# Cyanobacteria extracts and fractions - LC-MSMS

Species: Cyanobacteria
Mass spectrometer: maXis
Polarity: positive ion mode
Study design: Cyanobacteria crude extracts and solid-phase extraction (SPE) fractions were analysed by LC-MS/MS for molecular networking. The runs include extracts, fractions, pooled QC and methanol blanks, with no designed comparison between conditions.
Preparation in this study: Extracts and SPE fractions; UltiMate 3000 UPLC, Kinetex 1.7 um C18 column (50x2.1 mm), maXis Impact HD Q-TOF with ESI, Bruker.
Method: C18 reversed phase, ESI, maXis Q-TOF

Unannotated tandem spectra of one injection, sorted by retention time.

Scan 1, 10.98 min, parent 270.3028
0-15%: 254.2307; 184.1889; 187.1943; 69.0383. 15-50%: 186.2031; 226.2383. 50-100%: 270.3027.

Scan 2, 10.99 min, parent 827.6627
0-15%: 825.6411; 690.5928; 825.7101; 691.6045; 761.5933; 704.5231; 759.5707; 299.1872; 762.6171; 763.5992; 825.4938; 226.9363; 283.2547; 591.4866. 50-100%: 827.6630.

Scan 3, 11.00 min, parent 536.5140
0-15%: 533.4896; 464.4240; 466.4364; 282.2661; 264.2576; 159.0961. 50-100%: 534.5003; 536.5157.

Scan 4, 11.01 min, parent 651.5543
0-15%: 649.4512; 648.5762; 649.5389; 648.4274; 389.3512; 648.5053; 142.9168; 388.3650; 551.0326; 198.1150; 369.2730. 50-100%: 651.5533.

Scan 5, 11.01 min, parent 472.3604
0-15%: 470.4670; 117.0307; 174.0963; 403.4152; 469.4520; 469.2677. 50-100%: 472.3596; 172.0956; 116.0269.

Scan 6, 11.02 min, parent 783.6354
0-15%: 728.5269; 781.1911; 781.6249; 780.6197; 780.5832; 781.5660; 729.5239; 780.6693; 617.5142; 647.4977; 651.4322; 424.2788. 50-100%: 783.6356.

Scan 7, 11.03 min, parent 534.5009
0-15%: 531.4786; 464.4200; 282.2665; 466.4370; 105.0448; 467.4389; 531.3466; 531.3845; 262.2380; 465.4202; 187.1275; 190.1487; 256.2503; 462.4109; 159.0949; 321.2412; 264.2533. 15-50%: 532.4877. 50-100%: 534.5004.

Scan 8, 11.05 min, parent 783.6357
0-15%: 781.6353; 781.1984; 728.5288; 781.5348; 284.2548. 50-100%: 783.6360.

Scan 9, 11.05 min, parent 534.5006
0-15%: 464.4231; 466.4323; 531.4775; 264.2572; 282.2645; 467.4446; 185.1106; 171.0952; 175.1278; 531.3619; 260.2294; 183.0964; 123.0887; 159.0957; 197.1158; 105.0415; 173.1126; 532.3726; 81.0391; 531.1733; 262.2523; 428.4243; 514.5116; 145.0771. 15-50%: 532.4854. 50-100%: 534.5015.

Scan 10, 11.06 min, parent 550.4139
0-15%: 257.1741; 281.1775; 169.0800; 195.1010; 119.0594; 548.4572; 223.0969; 121.0763; 159.0956; 347.2278; 109.0742; 282.2692; 143.0630; 183.1012; 197.1136; 209.1141; 171.0963; 135.0917; 145.0756; 187.1264; 157.0764; 218.1417; 310.3024; 95.0584; 227.1276; 251.1628; 459.3588; 199.1305; 296.2816. 15-50%: 151.0894; 458.3512; 283.1920. 50-100%: 548.5126; 547.5043; 217.1425; 123.0922.

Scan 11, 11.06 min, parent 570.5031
0-15%: 105.0427; 151.0906; 217.1391; 515.4543; 437.1923; 197.1142; 567.4787; 567.4252; 567.5346; 257.1783; 568.5813; 211.1196; 123.0928; 157.0791; 171.1016; 567.2133; 283.2526; 567.6255; 475.3591. 50-100%: 570.5034; 568.4871.

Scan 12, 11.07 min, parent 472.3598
0-15%: 130.0447; 400.3904. 15-50%: 470.4701. 50-100%: 472.3583; 172.0953; 116.0273.

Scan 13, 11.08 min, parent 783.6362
0-15%: 728.5222; 781.6127; 617.5065; 781.1917; 780.6829. 50-100%: 783.6356.

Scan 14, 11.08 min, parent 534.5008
0-15%: 464.4239; 531.4738; 466.4367; 119.0603; 123.0923; 105.0428; 121.0756; 157.0808; 145.0790; 133.0823; 173.1052; 189.1445; 282.2675; 169.0800; 197.1173; 211.1335; 531.3775; 465.4286; 444.3701; 147.0956; 213.1463; 223.1328; 161.1097; 171.0951; 388.3070; 401.4000; 467.4427; 183.0966; 159.0975; 185.1114; 201.1487; 160.1017; 190.1478; 462.4109. 15-50%: 532.4866. 50-100%: 534.5019.

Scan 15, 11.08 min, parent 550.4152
0-15%: 283.1926; 257.1776; 121.0768; 548.4487; 443.3225; 105.0428; 249.1497; 133.0776; 546.4995; 81.0415; 223.0947; 265.1823; 550.4144; 159.0984; 173.1115; 205.1381; 295.1938; 282.2720; 95.0597; 459.3467; 157.0801; 179.0641; 207.0987; 147.0930; 470.3530; 347.2236; 246.1174; 310.3011; 161.1122; 271.1918. 15-50%: 217.1426; 123.0903; 458.3488. 50-100%: 548.5169; 547.5049; 151.0904.

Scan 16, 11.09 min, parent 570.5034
0-15%: 105.0437; 567.4154; 515.4556; 217.1412; 123.0926; 568.4194; 151.0909; 567.4979; 145.0786; 495.4693. 50-100%: 570.5016; 568.4859.

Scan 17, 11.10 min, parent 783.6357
0-15%: 781.6368; 728.5222; 781.1898; 729.5240; 780.6443; 175.0185; 718.5591; 649.4728; 644.4296; 311.2818; 502.2534; 719.5860; 489.3317; 124.0597; 522.3714; 781.3894; 780.5294; 426.3381; 781.5012. 50-100%: 783.6348.

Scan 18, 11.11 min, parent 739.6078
0-15%: 736.5897; 380.3134; 737.5969; 737.4915; 736.6514; 737.6912. 50-100%: 739.6081.

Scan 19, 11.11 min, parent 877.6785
0-15%: 874.6971; 811.4688; 873.7036; 812.4716; 875.7072; 745.5971; 226.9338; 541.1204; 739.6127. 50-100%: 877.6785.

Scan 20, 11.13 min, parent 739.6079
0-15%: 380.3077; 737.4708; 736.6138; 434.2019; 736.4820; 283.2538; 737.6798; 669.5383. 50-100%: 739.6093.

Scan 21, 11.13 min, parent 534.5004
0-15%: 145.0777; 121.0771; 197.1137; 157.0803; 444.3664; 105.0421; 119.0610; 159.0958; 171.0972; 123.0915; 464.4241; 388.3036; 169.0820; 173.1116; 209.1134; 131.0626; 211.1318; 185.1139; 147.0941; 466.4443; 133.0771; 198.1200; 109.0749; 531.4753; 161.1114; 107.0583; 183.0974; 195.1001; 243.1972; 143.0616; 189.1447; 321.2497; 213.1469; 203.1586. 15-50%: 532.4836. 50-100%: 534.5011.

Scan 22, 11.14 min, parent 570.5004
0-15%: 105.0428; 568.5675; 567.4940; 145.0781; 95.0585; 437.1875; 444.3677; 515.4677; 568.3810; 567.5615; 466.4255. 50-100%: 570.5009; 568.4855.

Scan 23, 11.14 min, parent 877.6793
0-15%: 811.4702; 874.7032; 873.7009; 875.6308; 812.4727; 158.9428; 705.6248; 874.6436; 310.2737; 599.2518. 50-100%: 877.6799.

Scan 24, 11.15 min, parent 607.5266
0-15%: 605.4255; 604.5259; 365.1662; 604.4922; 264.2540; 605.4917; 254.1248; 171.0910; 549.4291; 237.2189; 312.2621; 344.2849; 390.3342; 605.2999; 329.2188; 123.0912; 196.1103; 604.5900; 605.3799. 50-100%: 607.5255.

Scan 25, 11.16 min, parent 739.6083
0-15%: 380.3098; 737.5898; 736.4960. 50-100%: 739.6079.

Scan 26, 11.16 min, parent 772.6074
0-15%: 706.6241; 726.5985; 770.6108; 769.6129; 707.6276. 50-100%: 704.6183; 705.6209.

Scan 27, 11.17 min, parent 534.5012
0-15%: 145.0783; 123.0918; 157.0796; 444.3670; 133.0760; 159.0947; 209.1167; 121.0766; 105.0436; 147.0946; 185.1133; 119.0598; 177.1432; 197.1128; 171.0980; 211.1333; 183.0961; 195.0975; 464.4164; 466.4381; 143.0618; 199.1306; 95.0571; 173.1139; 169.0790; 109.0757; 184.1002; 235.1310; 131.0609; 223.1355; 531.4729; 198.1219; 161.1110; 267.1994. 15-50%: 532.4861. 50-100%: 534.5005.

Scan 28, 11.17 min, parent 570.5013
0-15%: 105.0434; 515.4557; 567.5284; 475.3473; 145.0790; 151.0904; 158.0844; 556.5636; 235.1290. 50-100%: 570.5016; 568.4863.

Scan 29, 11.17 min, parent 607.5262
0-15%: 605.5623; 605.4216; 604.5406; 149.0250; 144.0598; 264.2569; 466.4446; 604.4681. 50-100%: 607.5262.

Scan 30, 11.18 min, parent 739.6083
0-15%: 380.3060; 737.5923. 50-100%: 739.6085.

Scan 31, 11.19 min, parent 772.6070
0-15%: 706.6238; 726.6018; 727.5864. 50-100%: 704.6169; 705.6213.

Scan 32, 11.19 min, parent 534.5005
0-15%: 123.0929; 145.0797; 197.1150; 147.0935; 133.0780; 121.0760; 157.0799; 119.0593; 185.1136; 209.1156; 388.3079; 143.0637; 161.1119; 159.0947; 175.1291; 195.0987; 105.0430; 466.4300; 107.0592; 171.0982; 177.1448; 93.0419; 464.4203; 444.3671; 131.0592; 144.0695; 183.0952; 213.1476; 95.0575; 465.4211; 169.0782; 531.3770; 181.0838; 223.1323. 15-50%: 532.4854. 50-100%: 534.5004.

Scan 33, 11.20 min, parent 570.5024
0-15%: 105.0426; 568.5682; 284.2824; 217.1389; 197.1129; 533.4504; 151.0933; 556.5471; 133.0784; 161.1105; 181.1017; 175.1278. 15-50%: 568.4856. 50-100%: 570.5014.

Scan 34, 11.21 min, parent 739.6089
0-15%: 737.5928; 380.3035; 737.4940; 736.6010; 678.5082; 299.0552; 672.5912; 602.5563; 265.2454. 50-100%: 739.6079.

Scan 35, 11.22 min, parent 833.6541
0-15%: 831.5912; 522.3741; 704.6385; 696.5952; 705.6195; 830.5847; 583.2504; 535.2783; 697.6158; 763.6122; 769.5776; 832.0762. 50-100%: 833.6523.

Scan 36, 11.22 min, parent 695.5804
0-15%: 628.5661; 384.3791; 693.4774; 692.5967; 693.5588; 530.2618; 615.5474; 692.7191; 528.2710; 160.0521; 693.6349; 692.4675; 629.5766; 283.2441; 444.3747; 468.2928; 285.2835. 50-100%: 695.5831.

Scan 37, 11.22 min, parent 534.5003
0-15%: 123.0930; 133.0773; 197.1134; 121.0765; 105.0436; 157.0809; 147.0944; 159.0954; 444.3712; 171.0972; 209.1149; 185.1138; 107.0590; 177.1449; 388.3052; 95.0575; 211.1314; 175.1286; 173.1113; 183.0993; 161.1110; 131.0616; 466.4425; 143.0627; 187.1319; 169.0816; 267.1994; 135.0931; 146.0854; 243.1962; 531.4703; 445.3731. 15-50%: 532.4846; 145.0789; 119.0608. 50-100%: 534.5019.

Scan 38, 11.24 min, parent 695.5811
0-15%: 693.5560; 615.5497; 559.5339. 50-100%: 695.5812.

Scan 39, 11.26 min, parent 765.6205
0-15%: 402.2913; 704.5230; 762.6022; 696.5877; 403.2914; 461.3696; 462.3663; 762.5251; 367.1946; 697.6047; 763.4856; 163.1280; 706.5478; 762.6632; 704.6268; 632.4287; 705.5364; 763.7361; 175.1266; 288.1206; 256.2509. 15-50%: 763.6075. 50-100%: 765.6209.

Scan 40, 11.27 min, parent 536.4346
0-15%: 173.1119; 183.0968; 388.3023; 95.0569; 177.1437; 185.1151; 199.1301; 533.4875; 175.1284; 223.1318; 536.4302; 187.1294; 81.0399; 195.0989; 135.0939; 144.0709; 131.0620; 143.0623; 107.0578. 15-50%: 123.0919; 157.0794; 119.0602; 145.0782; 171.0964; 133.0766; 105.0424; 121.0754; 211.1310; 159.0953; 209.1149; 444.3712; 161.1112; 197.1139; 147.0932; 169.0800. 50-100%: 534.5010.
